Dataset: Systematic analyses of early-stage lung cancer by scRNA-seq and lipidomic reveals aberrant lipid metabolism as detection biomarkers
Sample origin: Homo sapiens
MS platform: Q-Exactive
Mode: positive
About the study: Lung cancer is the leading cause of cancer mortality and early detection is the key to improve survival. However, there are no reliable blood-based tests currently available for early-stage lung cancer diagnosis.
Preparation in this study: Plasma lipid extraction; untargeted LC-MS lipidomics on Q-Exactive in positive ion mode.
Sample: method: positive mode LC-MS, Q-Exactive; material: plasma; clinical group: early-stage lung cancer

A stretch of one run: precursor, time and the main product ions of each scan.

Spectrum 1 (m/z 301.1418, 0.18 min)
89.0605|0.01; 91.9325|0.03;
102.0918|0.01; 106.0655|0.09;
301.1416|1.00

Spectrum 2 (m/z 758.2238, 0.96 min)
73.0475|0.54; 86.0972|0.07;
91.0580|0.79; 91.9300|0.28;
91.9355|0.10; 149.0451|0.12;
167.0553|0.51; 184.0737|0.44;
184.1813|0.07; 225.0429|0.15;
239.0949|0.26; 281.0511|0.11;
299.0621|1.00; 300.0615|0.10;
344.9775|0.15; 355.0702|0.11;
359.0287|0.31; 402.1740|0.07;
429.0901|0.16; 459.5167|0.07;
503.1072|0.27; 639.4146|0.09

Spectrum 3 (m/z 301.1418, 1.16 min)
90.0747|0.01; 91.9293|0.01;
102.0918|0.02; 106.0657|0.04;
248.7395|0.01; 301.1417|1.00

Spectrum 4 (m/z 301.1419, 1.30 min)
59.0614|0.01; 91.9319|0.02;
102.0918|0.02; 106.0655|0.09;
283.1761|0.02; 301.1420|1.00

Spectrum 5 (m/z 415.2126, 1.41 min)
59.0612|0.07; 69.0342|0.06;
80.9485|0.12; 82.9456|0.06;
91.9328|0.28; 96.8963|0.05;
109.0035|0.07; 119.0859|1.00;
220.7543|0.06; 238.8616|0.07;
381.4341|0.07

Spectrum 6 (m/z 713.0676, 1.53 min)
71.0377|0.23; 88.0640|0.14;
91.9327|0.39; 111.0921|0.11;
177.0436|0.98; 179.0406|1.00;
181.0384|0.10; 264.9887|0.13;
283.0498|0.41; 285.0471|1.00;
287.0442|0.43; 324.0003|0.24;
338.0514|0.63; 339.0486|0.10;
340.0463|0.49; 354.9291|0.26;
368.9991|0.14; 391.0541|0.11;
458.9420|0.10; 625.0137|0.13;
669.0050|0.53; 670.0031|0.14

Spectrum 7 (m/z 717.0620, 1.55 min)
50.0219|0.04; 71.0379|0.10;
88.0642|0.10; 91.9324|0.22;
177.0434|0.36; 179.0409|1.00;
181.0376|0.42; 285.0470|0.40;
287.0448|0.87; 289.0416|0.38;
326.1421|0.07; 338.0515|0.12;
340.0484|0.55; 342.0465|0.49;
344.0422|0.09

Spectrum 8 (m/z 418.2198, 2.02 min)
59.0613|0.08; 69.0343|0.01;
88.1127|0.02; 91.0548|0.03;
91.9327|0.02; 92.0582|0.01;
105.0705|0.01; 107.0863|0.02;
108.0893|0.02; 119.0859|1.00;
120.0892|0.69; 121.0925|0.17;
133.0652|0.01; 134.0686|0.01;
135.0807|0.03; 136.0842|0.02

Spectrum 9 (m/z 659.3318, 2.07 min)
59.0612|0.01; 91.9282|0.02;
91.9342|0.02; 95.0247|0.09;
105.0704|0.14; 113.0350|0.37;
141.0661|1.00; 142.0699|0.04;
245.1286|0.22; 246.2428|0.03

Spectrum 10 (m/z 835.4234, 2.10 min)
91.9323|0.02; 93.8712|0.01;
119.0861|0.03; 153.0735|0.15;
223.9518|0.01; 237.2007|0.01;
287.1469|0.20; 420.2190|0.02;
421.2202|1.00; 422.2225|0.11;
439.2302|0.03; 513.1786|0.02;
574.2607|0.02

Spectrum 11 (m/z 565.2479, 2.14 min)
88.1128|1.00; 89.1158|0.03;
102.1284|0.14; 150.1280|0.01;
565.2484|0.10

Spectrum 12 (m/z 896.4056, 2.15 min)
69.0343|0.06; 83.0499|0.06;
107.0860|0.10; 117.0103|0.06;
119.0859|1.00; 120.0894|0.05;
129.0552|0.04; 133.0654|0.02;
135.0807|0.31; 147.0211|0.03;
175.0155|0.08; 181.0263|0.03;
281.1389|0.04; 331.1308|0.17;
377.0908|0.07; 387.1934|0.10;
409.1178|0.04; 415.2119|0.31;
416.2166|0.03; 433.1545|0.15;
465.1806|0.38; 466.1837|0.04

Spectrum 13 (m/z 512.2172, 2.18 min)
55.0219|0.04; 57.0708|0.05;
71.0862|0.05; 83.0498|0.34;
85.1019|0.02; 113.0003|0.09;
127.0157|0.05; 165.0312|0.11;
179.0466|0.02; 181.0261|0.15;
189.0313|0.11; 195.0419|0.78;
196.0450|0.04; 227.0472|0.03;
245.0935|0.04; 283.1093|0.02;
313.1200|0.09; 369.1825|0.08;
439.1285|0.27; 440.1323|0.03;
495.1913|1.00; 496.1948|0.15

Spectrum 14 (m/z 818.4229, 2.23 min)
69.0342|0.03; 69.9472|0.02;
81.0343|0.02; 83.0499|0.03;
91.0552|0.01; 91.9298|0.02;
91.9352|0.01; 107.0859|0.09;
119.0859|1.00; 120.0892|0.03;
129.0550|0.03; 135.0806|0.27;
175.0152|0.04; 281.1383|0.03;
331.1295|0.11; 387.1942|0.12;
415.2113|0.31; 416.2195|0.02;
427.4959|0.02; 509.1734|0.02;
767.1904|0.02

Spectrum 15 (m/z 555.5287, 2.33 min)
57.0707|0.04; 59.0613|0.39;
70.0661|0.01; 71.0864|0.04;
73.0290|0.02; 85.1018|0.04;
88.1125|0.02; 91.9304|0.01;
107.0116|0.01; 113.0759|0.02;
114.0727|0.14; 184.0726|0.01;
195.0409|0.01; 256.2631|0.09;
281.2640|0.15; 282.2603|1.00;
283.2638|0.11; 284.0117|0.01;
453.5111|0.01; 495.1920|0.02;
555.5276|0.51

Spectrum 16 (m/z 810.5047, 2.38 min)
57.0008|0.03; 88.0759|0.05;
91.9328|0.12; 166.1354|0.05;
184.0736|0.07; 231.9835|0.04;
256.2656|0.18; 295.7733|0.05;
318.2999|1.00; 319.3019|0.06;
361.1898|0.05; 620.0220|0.05

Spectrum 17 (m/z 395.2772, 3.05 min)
59.0613|0.32; 395.2772|1.00

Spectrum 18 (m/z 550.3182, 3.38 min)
59.0612|0.08; 69.0342|0.02;
71.0866|0.02; 89.0604|0.03;
91.0547|0.03; 91.9334|0.09;
107.0867|0.02; 119.0859|1.00;
120.0891|0.03; 129.0538|0.02;
133.0650|0.10; 135.0806|0.03;
143.0856|0.02; 156.1155|0.02;
175.0605|0.02; 235.1473|0.03;
237.1643|0.15; 279.1247|0.02;
390.1968|0.02; 413.1977|0.03;
533.2892|0.04; 533.9069|0.02

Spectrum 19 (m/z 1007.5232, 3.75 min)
74.8753|0.03; 91.9318|0.11;
92.8869|0.03; 181.9081|0.03;
184.0737|0.03; 418.8102|0.03;
425.6678|0.03; 523.2454|1.00;
524.2510|0.20; 534.3985|0.03;
857.3855|0.04; 866.9446|0.03

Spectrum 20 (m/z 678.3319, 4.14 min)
57.0708|0.18; 83.0499|0.23;
91.0549|0.04; 141.0698|0.04;
147.1170|0.26; 159.0807|0.03;
163.0156|0.03; 175.0159|0.04;
227.0472|0.05; 239.0467|0.10;
295.1094|0.03; 337.0239|0.60;
338.0267|0.04; 393.0864|0.30;
413.0556|0.02; 469.1182|0.15;
525.1808|0.49; 526.1837|0.08;
581.2433|0.81; 582.2476|0.14;
637.3059|1.00; 638.3096|0.20

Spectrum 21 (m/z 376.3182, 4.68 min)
57.0707|0.06; 59.0612|0.05;
91.9327|0.09; 151.0338|0.05;
283.6963|0.05; 292.6933|0.06;
326.2784|0.05; 376.3191|1.00

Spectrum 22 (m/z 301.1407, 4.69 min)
91.9302|0.02; 102.0917|0.01;
106.0655|0.07; 162.1798|0.01;
169.0494|0.01; 301.1417|1.00

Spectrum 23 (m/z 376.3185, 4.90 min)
57.0707|0.06; 81.0706|0.07;
83.0857|0.04; 91.9341|0.15;
95.0861|0.08; 100.1034|0.04;
109.1015|0.05; 135.0708|0.04;
291.2685|0.06; 308.2958|0.09;
376.3190|1.00

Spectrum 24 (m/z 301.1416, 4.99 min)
89.0602|0.02; 91.9279|0.03;
91.9333|0.05; 102.0919|0.02;
106.0654|0.11; 107.0629|0.01;
129.0080|0.01; 209.2114|0.02;
301.1417|1.00

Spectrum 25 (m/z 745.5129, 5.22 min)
59.0612|0.15; 73.0290|0.02;
91.9293|0.03; 131.0019|0.02;
149.0128|0.02; 175.0456|0.02;
184.0731|0.05; 295.1938|0.19;
313.1680|0.02; 313.2054|1.00;
314.2084|0.06; 331.2162|0.57;
332.2195|0.06; 369.2317|0.09;
387.2415|0.11; 415.2361|0.40;
416.2394|0.05; 607.4591|0.01;
625.4714|0.03; 673.8837|0.01;
699.5057|0.08; 700.5125|0.02

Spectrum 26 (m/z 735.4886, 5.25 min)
59.0612|0.03; 91.9324|0.14;
124.9382|0.03; 149.0122|0.03;
295.1938|0.25; 313.2053|1.00;
313.2393|0.05; 314.2076|0.09;
316.3595|0.03; 331.2158|0.62;
332.2215|0.03; 336.2184|0.03;
351.2204|0.05; 369.2317|0.15;
387.2438|0.23; 405.2084|0.13;
607.4606|0.06; 625.4754|0.10;
626.4813|0.04; 631.1906|0.03;
699.5025|0.15; 735.4907|0.09

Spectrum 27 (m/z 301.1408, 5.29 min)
56.9648|0.03; 91.9302|0.07;
93.0586|0.03; 102.0918|0.07;
106.0656|0.31; 151.1836|0.04;
301.1437|1.00

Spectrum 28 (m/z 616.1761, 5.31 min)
59.0612|0.01; 61.9075|0.02;
77.0975|0.01; 91.9310|0.09;
96.0749|0.01; 104.1069|0.01;
138.8932|0.01; 179.9120|0.01;
497.1491|0.02; 498.1501|0.29;
499.1516|0.01; 518.6646|0.01;
557.1648|0.51; 558.1670|0.07;
587.8932|0.01; 616.1768|1.00

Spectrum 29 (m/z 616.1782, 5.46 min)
59.0612|0.02; 61.9077|0.02;
91.9283|0.02; 91.9334|0.08;
104.1068|0.02; 149.9030|0.02;
225.0528|0.02; 497.1476|0.02;
498.1519|0.30; 499.1559|0.07;
557.1641|0.45; 558.1660|0.09;
616.1776|1.00

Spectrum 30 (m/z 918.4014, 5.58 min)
89.8595|0.04; 91.9315|0.23;
184.0735|0.20; 498.1518|0.06;
521.1402|0.39; 594.1694|0.07;
638.1525|0.20; 656.1696|1.00;
657.1721|0.21; 737.5956|0.05;
820.6628|0.04

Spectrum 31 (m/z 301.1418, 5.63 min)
67.0563|0.02; 91.9289|0.15;
91.9351|0.08; 102.0915|0.04;
106.0658|0.17; 164.9200|0.03;
237.9423|0.03; 287.3525|0.03;
301.1425|1.00

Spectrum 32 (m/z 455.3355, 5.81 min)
57.0708|0.02; 59.0614|0.09;
71.0866|0.03; 85.1019|0.02;
88.1131|0.02; 91.9310|0.04;
101.0607|0.03; 103.8899|0.02;
111.0448|0.02; 129.0553|0.02;
150.0447|0.02; 171.0062|0.03;
189.0167|0.07; 301.1406|0.12;
302.1457|0.03; 359.7456|0.02;
411.2087|0.02; 413.2663|1.00;
414.2700|0.68; 415.2750|0.09;
455.3354|0.32

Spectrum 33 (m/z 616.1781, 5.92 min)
59.0612|0.06; 91.9288|0.05;
91.9344|0.05; 353.3256|0.03;
498.1513|0.34; 499.1535|0.04;
557.1638|0.59; 558.1666|0.05;
616.1760|1.00

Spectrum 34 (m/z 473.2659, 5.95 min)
59.0613|1.00; 60.0648|0.01;
88.1127|0.12; 413.2673|0.16

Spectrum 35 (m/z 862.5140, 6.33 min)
60.0816|0.02; 73.0288|0.02;
80.0602|0.02; 80.0850|0.02;
86.0970|0.20; 89.0731|0.02;
91.9299|0.02; 95.1306|0.02;
100.1321|0.02; 125.0001|0.10;
135.1218|0.02; 146.0965|0.02;
164.9436|0.02; 184.0736|1.00;
185.0775|0.03; 258.9910|0.02;
731.2872|0.02

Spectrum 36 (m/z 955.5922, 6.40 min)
86.0972|0.09; 91.0625|0.02;
91.9324|0.20; 125.0002|0.03;
184.0735|0.34; 219.1744|0.05;
334.1798|0.02; 369.2050|0.05;
465.4021|0.02; 571.7605|0.02;
703.4186|0.07; 883.8942|0.02;
955.5891|1.00

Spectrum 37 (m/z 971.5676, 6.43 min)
72.0812|0.04; 86.0971|0.20;
94.0422|0.04; 96.0141|0.04;
103.0219|0.04; 104.0388|0.04;
123.9629|0.04; 125.0000|0.08;
135.0120|0.04; 143.8909|0.04;
184.0734|1.00; 244.1389|0.04;
330.7101|0.04; 613.8583|0.04;
971.5665|0.60

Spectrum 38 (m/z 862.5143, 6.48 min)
86.0971|0.23; 91.9328|0.15;
124.9997|0.14; 184.0737|1.00;
185.0772|0.02; 227.8584|0.02;
367.9424|0.02; 369.2603|0.02;
545.3268|0.02; 862.5119|0.13

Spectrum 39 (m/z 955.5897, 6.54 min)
86.0971|0.02; 91.9332|0.03;
125.0004|0.02; 184.0737|0.17;
219.1745|0.07; 259.1695|0.01;
301.1785|0.04; 357.2044|0.01;
369.2042|0.06; 427.2450|0.01;
443.2420|0.03; 448.1011|0.01;
473.2527|0.02; 497.4555|0.01;
631.4011|0.01; 677.4010|0.05;
678.4048|0.01; 703.4144|0.02;
734.4418|0.01; 918.3862|0.01;
955.5917|1.00

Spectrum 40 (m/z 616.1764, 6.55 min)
59.0613|0.03; 91.9328|0.18;
126.1323|0.02; 159.1998|0.02;
188.1015|0.02; 235.1245|0.02;
333.9040|0.02; 337.2373|0.04;
340.1751|0.03; 486.4038|0.02;
498.1512|0.32; 498.3529|0.03;
499.1515|0.04; 557.1641|0.42;
558.1676|0.08; 616.1783|1.00

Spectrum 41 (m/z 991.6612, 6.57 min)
86.0971|0.20; 91.9322|0.35;
125.0000|0.06; 128.8914|0.03;
145.8169|0.04; 156.8586|0.03;
184.0738|1.00; 259.9572|0.03;
302.2640|0.04

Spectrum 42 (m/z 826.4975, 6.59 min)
86.0971|0.08; 88.9981|0.27;
91.9330|0.08; 184.0730|0.42;
252.3003|0.05; 329.2427|1.00;
414.9543|0.05; 432.1936|0.30;
450.2025|0.09; 476.2199|0.08;
646.4454|0.05; 826.5004|0.87

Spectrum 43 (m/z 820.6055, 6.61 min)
60.0819|0.02; 71.0740|0.01;
86.0971|0.21; 91.9295|0.08;
91.9358|0.02; 98.9847|0.01;
104.1078|0.02; 125.0001|0.12;
184.0736|1.00; 185.0769|0.02;
217.0888|0.01; 341.2372|0.07;
342.2409|0.04; 345.2288|0.01;
363.2449|0.01; 460.2596|0.05;
461.2665|0.01; 587.0231|0.01;
784.5883|0.06; 802.5942|0.09;
803.5990|0.02

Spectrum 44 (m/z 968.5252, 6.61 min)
86.0971|0.22; 91.9328|0.04;
104.1076|0.02; 125.0002|0.11;
184.0736|1.00; 185.0769|0.03;
747.9069|0.01; 932.5405|0.03;
968.5327|0.16

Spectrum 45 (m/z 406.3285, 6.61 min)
73.0291|0.01; 99.0634|0.10;
347.3140|0.02; 360.3252|0.04;
364.3216|0.04; 365.3239|1.00;
366.3265|0.12; 406.3293|0.13

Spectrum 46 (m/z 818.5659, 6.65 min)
91.9292|0.03; 91.9346|0.03;
131.0017|0.02; 149.0121|0.04;
184.0737|0.12; 192.9421|0.02;
193.9974|0.03; 212.0071|0.02;
289.8671|0.02; 323.2263|0.19;
324.2340|0.02; 341.2368|1.00;
341.3018|0.03; 342.2395|0.14;
343.2426|0.03; 359.2469|0.34;
360.2511|0.08; 397.2604|0.08;
458.2879|0.07; 460.2587|0.64;
461.2642|0.06; 627.3989|0.02

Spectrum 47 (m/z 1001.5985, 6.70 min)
86.0971|0.03; 91.9304|0.03;
104.1077|0.01; 125.0005|0.02;
184.0736|0.11; 203.1061|0.01;
259.1703|0.03; 381.2980|0.01;
643.2930|1.00; 644.2952|0.14;
684.3173|0.01

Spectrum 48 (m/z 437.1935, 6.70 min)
57.0706|0.02; 89.0605|0.02;
91.9320|0.13; 290.0416|0.02;
437.1930|1.00

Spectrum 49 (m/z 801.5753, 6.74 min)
56.9656|0.02; 91.9295|0.02;
112.9915|0.02; 131.0022|0.03;
149.0119|0.03; 175.0453|0.02;
323.2253|0.26; 324.2291|0.03;
341.2367|1.00; 342.2398|0.10;
359.2473|0.36; 360.2492|0.04;
364.2529|0.02; 397.2620|0.08;
415.2733|0.09; 442.7619|0.02;
443.2681|0.50; 444.2703|0.06;
489.3101|0.02; 663.5219|0.04;
681.5366|0.04; 755.5714|0.07

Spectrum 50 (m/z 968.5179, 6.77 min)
71.0736|0.01; 86.0971|0.18;
91.9321|0.05; 98.9845|0.01;
104.1075|0.01; 125.0000|0.13;
184.0736|1.00; 185.0769|0.06;
198.0894|0.01; 932.5339|0.01;
968.5249|0.15

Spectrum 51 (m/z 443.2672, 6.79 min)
57.0708|0.04; 58.9912|0.02;
59.0613|1.00; 71.0863|0.03;
85.1020|0.03; 91.9327|0.20;
129.0558|0.04; 147.0653|0.04;
159.0230|0.03; 177.0343|0.16;
323.2255|0.15; 341.2368|0.74;
342.2395|0.07; 359.2480|0.33;
401.2900|0.04; 405.2776|0.03;
443.2622|0.24

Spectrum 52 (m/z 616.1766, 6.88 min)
65.9470|0.04; 91.9284|0.06;
91.9334|0.14; 498.1512|0.31;
557.1633|0.39; 558.1679|0.06;
616.1769|1.00

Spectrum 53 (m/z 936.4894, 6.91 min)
86.0972|0.29; 91.9305|0.09;
125.0001|0.07; 184.0736|1.00;
185.0780|0.05; 239.3020|0.04;
273.2241|0.05; 311.0430|0.04;
472.5736|0.05; 900.5137|0.08;
936.4901|0.20

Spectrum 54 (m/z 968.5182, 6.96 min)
86.0971|0.26; 91.9287|0.05;
91.9336|0.07; 125.0000|0.12;
184.0737|1.00; 243.8493|0.03;
269.9260|0.03; 319.2223|0.03;
409.7140|0.03; 554.4433|0.03;
945.6644|0.04; 968.5111|0.14

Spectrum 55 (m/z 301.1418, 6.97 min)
59.0613|0.01; 91.9335|0.05;
93.0572|0.01; 102.0923|0.01;
106.0597|0.01; 106.0655|0.08;
236.8749|0.01; 301.1416|1.00

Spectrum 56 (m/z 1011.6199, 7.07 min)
77.9364|0.03; 91.9301|0.14;
91.9351|0.04; 184.0732|0.19;
219.1748|0.34; 379.0846|0.04;
726.1187|0.05; 773.7858|0.05;
1011.6170|1.00

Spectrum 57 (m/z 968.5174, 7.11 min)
86.0971|0.24; 119.0288|0.02;
125.0003|0.15; 133.9013|0.02;
184.0736|1.00; 185.0772|0.05;
276.1013|0.03; 700.7455|0.03;
730.9301|0.02; 931.5451|0.03;
932.5408|0.04

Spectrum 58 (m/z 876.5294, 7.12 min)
86.0971|0.19; 91.9328|0.05;
125.0004|0.12; 184.0736|1.00;
189.1698|0.04; 257.9631|0.04;
556.3409|0.04; 863.3566|0.04;
866.6755|0.04; 876.5251|0.15

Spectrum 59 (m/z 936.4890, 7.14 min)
74.9888|0.04; 83.8763|0.04;
86.0971|0.35; 91.9310|0.06;
125.0009|0.08; 184.0736|1.00;
185.0769|0.07; 236.2252|0.05;
307.7910|0.05; 936.4908|0.19

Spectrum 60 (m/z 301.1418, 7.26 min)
80.9484|0.01; 91.9308|0.01;
102.0916|0.02; 106.0655|0.07;
126.9603|0.01; 209.0223|0.01;
270.7173|0.01; 286.8170|0.01;
301.1416|1.00

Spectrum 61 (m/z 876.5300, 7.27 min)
66.0660|0.02; 86.0970|0.21;
91.9274|0.06; 91.9335|0.22;
122.9571|0.03; 124.9999|0.05;
184.0736|1.00; 185.0768|0.03;
190.8395|0.03; 196.1548|0.03;
314.8442|0.03; 320.2529|0.03;
617.0455|0.03; 760.8856|0.03;
822.1775|0.03; 876.5281|0.17

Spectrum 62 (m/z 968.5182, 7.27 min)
86.0972|0.29; 91.9334|0.14;
125.0003|0.14; 184.0735|1.00;
185.0771|0.04; 271.0068|0.02;
338.0917|0.03; 669.2542|0.02;
775.0377|0.02; 810.1108|0.02;
968.5091|0.03

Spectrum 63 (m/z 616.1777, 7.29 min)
91.9305|0.10; 142.9202|0.06;
222.9568|0.06; 428.8110|0.07;
498.1510|0.27; 557.1626|0.60;
616.1765|1.00
